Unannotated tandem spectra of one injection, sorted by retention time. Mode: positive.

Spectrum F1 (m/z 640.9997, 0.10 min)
278.9838,14% 349.1966,14% 373.9196,14% 455.9492,14% 514.9089,18% 562.0103,20% 563.0475,18% 582.0432,14% 602.0263,100%

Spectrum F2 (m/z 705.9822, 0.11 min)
256.9287,5% 354.9215,5% 434.9821,5% 448.8990,4% 453.9829,5% 513.9385,4% 529.6799,4% 558.9758,4% 583.2222,5% 602.0186,18% 644.0123,100% 645.0142,15% 662.0051,4% 685.9330,4% 685.9728,6% 705.9792,33%

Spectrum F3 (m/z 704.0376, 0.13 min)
229.0866,3% 296.0528,4% 602.0185,16% 644.0068,100% 645.0191,14% 685.9907,6%

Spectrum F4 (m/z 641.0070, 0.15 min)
116.9222,50% 249.9215,35% 334.8622,33% 369.0199,30% 393.9759,63% 455.9904,30% 457.9807,45% 602.0135,100% 603.0245,55%

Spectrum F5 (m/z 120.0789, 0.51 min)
77.0356,9% 91.0525,37% 92.0566,5% 93.0565,4% 102.0452,15% 103.0526,100% 104.0556,9% 118.0639,15% 120.0791,14%

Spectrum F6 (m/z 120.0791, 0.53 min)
77.0364,18% 91.0524,49% 92.0553,4% 93.0540,3% 93.0702,3% 102.0433,13% 103.0520,100% 104.0541,14% 117.0559,4% 118.0627,14% 120.0788,19%

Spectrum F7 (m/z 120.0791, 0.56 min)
77.0378,12% 91.0531,28% 92.0462,4% 102.0440,14% 103.0524,100% 104.0556,13% 118.0634,13% 120.0774,17%

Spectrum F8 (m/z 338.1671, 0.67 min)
84.0429,25% 102.0528,23% 112.0845,37% 115.0826,6% 127.0885,6% 130.0484,29% 140.0804,10% 148.0590,21% 153.1030,5% 154.0814,5% 157.1075,22% 158.1129,6% 175.1133,6% 181.0931,15% 195.0746,7% 199.1061,39% 209.0927,6% 215.1416,5% 224.1012,8% 227.1012,18% 241.0891,15% 241.1284,100% 242.1283,14% 258.1552,80% 259.1557,13% 269.1235,26% 286.1507,83% 287.1519,11%

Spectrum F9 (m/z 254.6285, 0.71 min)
83.0588,7% 84.0429,4% 85.0462,4% 86.0832,4% 110.0691,100% 110.1449,3% 111.0704,6% 121.0420,3% 121.0732,4% 125.0689,5% 143.1199,6% 156.0751,5% 166.0582,5% 167.1163,8% 178.1311,4% 181.0730,3% 181.1060,4% 182.1129,4% 191.1387,3% 192.1076,3% 194.1277,4% 195.1121,25% 196.1158,5% 209.1016,8% 210.1039,3% 227.1127,18% 228.1195,3% 234.1264,3%

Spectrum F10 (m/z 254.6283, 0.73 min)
83.0590,5% 84.0424,9% 86.0927,10% 92.8702,3% 93.0443,5% 94.0638,3% 95.0596,3% 109.0730,3% 110.0694,100% 111.0589,4% 112.0380,3% 120.0754,6% 126.0694,3% 136.0819,4% 143.1143,4% 147.9967,3% 156.0946,4% 157.1078,3% 166.0608,7% 167.1151,11% 175.0947,3% 178.1313,6% 195.1101,28% 196.1125,7% 209.1066,6% 227.1144,4% 245.1354,4% 251.1468,3%

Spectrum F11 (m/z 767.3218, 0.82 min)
120.0788,59% 130.0482,11% 147.0753,36% 165.1005,45% 189.0854,13% 203.1022,9% 217.0810,31% 230.1118,14% 241.0808,21% 248.1382,9% 258.1073,57% 259.1039,23% 276.1304,100% 277.1332,17% 328.1168,16% 345.1517,19% 346.1263,35% 363.1662,28% 387.1532,11% 456.1780,10% 457.1672,13% 474.1896,32% 475.1906,12% 492.1981,56% 493.1976,16% 603.2429,11% 621.2543,28% 767.3245,73%

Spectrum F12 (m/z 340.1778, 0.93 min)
84.0430,5% 93.0409,4% 110.0696,100% 111.0746,6% 120.0774,7% 130.0490,15% 138.0637,5% 141.0636,5% 147.0753,14% 155.0913,50% 158.0907,5% 168.0764,5% 176.0801,7% 186.0819,5% 221.1018,9% 227.0991,10% 244.1263,11% 248.1131,14% 249.0972,29% 250.0982,6% 260.1143,10% 266.1241,46% 287.1237,11% 288.1071,38% 289.1123,5% 305.1334,26% 306.1304,6% 323.1445,40%

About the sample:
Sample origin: Staphylococcus aureus
MS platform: impact
Study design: Untargeted LC-MS/MS metabolomics of Staphylococcus aureus strains grown in liquid culture in two media, CA-MHB and RPMI with 10% LB. Cultures were sampled at several time points across growth, which supports comparisons of medium and strain.
Medium: CA-MHB
Strain: LAC
Time: 1.5 h
Method: positive polarity, MS2
Data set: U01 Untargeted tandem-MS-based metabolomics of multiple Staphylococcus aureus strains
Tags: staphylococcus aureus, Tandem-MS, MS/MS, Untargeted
